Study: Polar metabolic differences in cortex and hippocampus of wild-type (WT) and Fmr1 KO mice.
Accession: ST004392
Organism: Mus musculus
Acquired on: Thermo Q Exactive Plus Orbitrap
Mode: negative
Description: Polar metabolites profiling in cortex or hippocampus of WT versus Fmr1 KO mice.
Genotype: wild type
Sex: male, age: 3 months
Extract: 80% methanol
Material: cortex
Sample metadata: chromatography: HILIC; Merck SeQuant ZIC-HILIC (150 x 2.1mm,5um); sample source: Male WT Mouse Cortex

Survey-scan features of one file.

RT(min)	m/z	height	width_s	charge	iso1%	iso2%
7.55	245.043	9.8e6	14	1	7	2
7.57	89.023	5.9e6	7	-	-	-
7.57	167.020	4.6e5	16	-	-	-
7.60	96.968	1.3e6	13	-	-	-
7.60	211.001	7.0e5	15	1	7	-
7.60	166.053	4.6e5	10	-	-	-
7.62	199.001	1.4e6	16	-	-	-
7.62	166.974	8.5e5	17	1	4	-
7.62	189.003	4.6e5	23	-	-	-
7.62	239.115	4.1e5	15	-	-	-
7.67	94.979	2.4e6	12	-	-	-
7.67	348.087	5.1e5	20	1	12	-
7.67	166.053	4.5e5	17	-	-	-
7.72	89.023	6.6e6	7	-	-	-
7.72	181.071	1.4e6	17	1	7	-
7.74	360.087	9.4e5	20	1	15	-
7.74	179.055	5.2e5	20	-	-	-
7.80	378.098	2.9e6	20	1	14	2
7.82	664.118	5.9e6	21	1	25	6
7.82	197.807	1.7e6	21	-	-	-
7.82	195.810	1.3e6	21	-	-	-
7.82	199.804	8.7e5	21	-	-	-
7.82	290.088	8.2e5	15	-	-	-
7.82	87.007	7.8e5	7	-	-	-
7.82	102.055	7.4e5	63	1	5	-
7.82	217.048	7.0e5	14	1	6	37
7.82	112.050	5.6e5	23	-	-	-
7.82	145.013	4.3e5	7	-	-	-
7.82	498.164	4.2e5	12	-	-	-
7.84	78.958	4.8e5	6	-	-	-
7.86	118.050	7.0e5	7	-	-	-
7.86	331.555	7.0e5	21	2	25	-
7.87	617.205	7.7e5	11	1	27	7
7.89	308.099	1.6e7	14	1	12	2
7.89	88.039	4.1e6	6	-	-	-
7.89	228.993	3.3e6	26	-	-	-
7.89	85.028	4.1e5	19	-	-	-
7.89	227.999	6.8e5	23	1	5	35
7.91	173.008	2.8e6	51	1	8	1
7.91	99.007	1.4e6	20	-	-	-
7.91	135.029	5.0e5	10	-	-	-
7.93	270.946	4.1e5	13	1	8	99
7.96	226.996	9.2e6	27	-	-	-
7.96	655.162	1.8e6	10	1	26	7
7.96	118.050	1.5e6	6	-	-	-
7.96	191.019	1.2e6	59	-	-	-
7.96	275.054	7.8e5	21	-	-	-
7.96	766.109	6.9e5	30	1	32	-
7.96	185.012	6.1e5	14	-	-	-
7.96	226.012	9.8e5	28	-	-	-
7.98	88.039	1.6e7	6	-	-	-
7.99	382.550	8.7e5	30	-	-	-
8.01	171.005	7.8e6	23	-	-	-
8.01	242.080	4.3e6	17	1	8	2
8.01	256.095	2.3e6	22	1	10	-
8.01	604.162	5.0e5	16	-	-	-
8.03	318.096	2.5e6	22	1	11	2
8.03	162.838	6.0e5	24	-	-	-
8.03	693.119	4.4e6	23	-	-	-
8.03	346.073	4.5e5	25	-	-	-
8.05	292.072	2.5e6	17	1	9	32
8.05	603.159	2.3e6	15	-	-	-
8.05	197.021	2.0e6	23	1	6	-
8.05	154.061	1.6e6	10	-	-	-
8.05	348.060	1.5e6	25	-	-	-
8.05	106.040	1.1e6	8	-	-	-
8.05	160.841	7.0e5	23	-	-	-
8.05	263.071	4.5e5	20	1	11	-
8.08	88.039	3.2e7	6	-	-	-
8.08	694.122	1.1e6	21	1	23	3
8.08	78.958	9.7e5	21	-	-	-
8.08	346.056	8.5e7	25	1	11	-
8.10	89.023	8.1e6	23	-	-	-
8.10	166.038	7.9e5	13	1	5	34
8.10	424.033	6.0e5	25	-	-	-
8.10	540.054	4.1e6	29	-	-	-
8.12	202.071	7.2e5	24	-	-	-
8.15	88.039	6.1e7	13	1	0	-
8.15	387.165	6.1e6	13	1	13	2
8.15	541.057	6.9e5	29	-	-	-
8.15	127.050	6.1e5	6	-	-	-
8.17	165.039	1.5e6	17	1	6	-
8.17	793.173	1.1e6	20	-	-	-
8.19	94.979	2.0e6	6	-	-	-
8.19	208.985	1.8e6	28	1	9	34
8.19	157.122	1.1e6	11	-	-	-
8.19	608.195	5.4e5	13	1	19	6
8.22	130.061	2.0e7	17	1	4	1
8.22	142.998	4.9e6	30	1	6	-
8.22	89.042	2.0e6	14	-	-	-
8.22	283.114	6.4e5	11	1	10	-
8.22	261.132	7.1e5	10	-	-	-
8.22	477.125	5.8e5	14	1	20	-
8.26	94.979	2.0e6	8	-	-	-
8.26	129.018	1.0e6	23	-	-	-
8.26	181.028	5.1e5	16	-	-	-
8.29	89.023	9.7e6	18	-	-	-
8.29	128.034	4.4e6	7	-	-	-
8.29	126.002	7.8e5	4	-	-	-
8.29	218.067	6.7e5	17	-	-	-
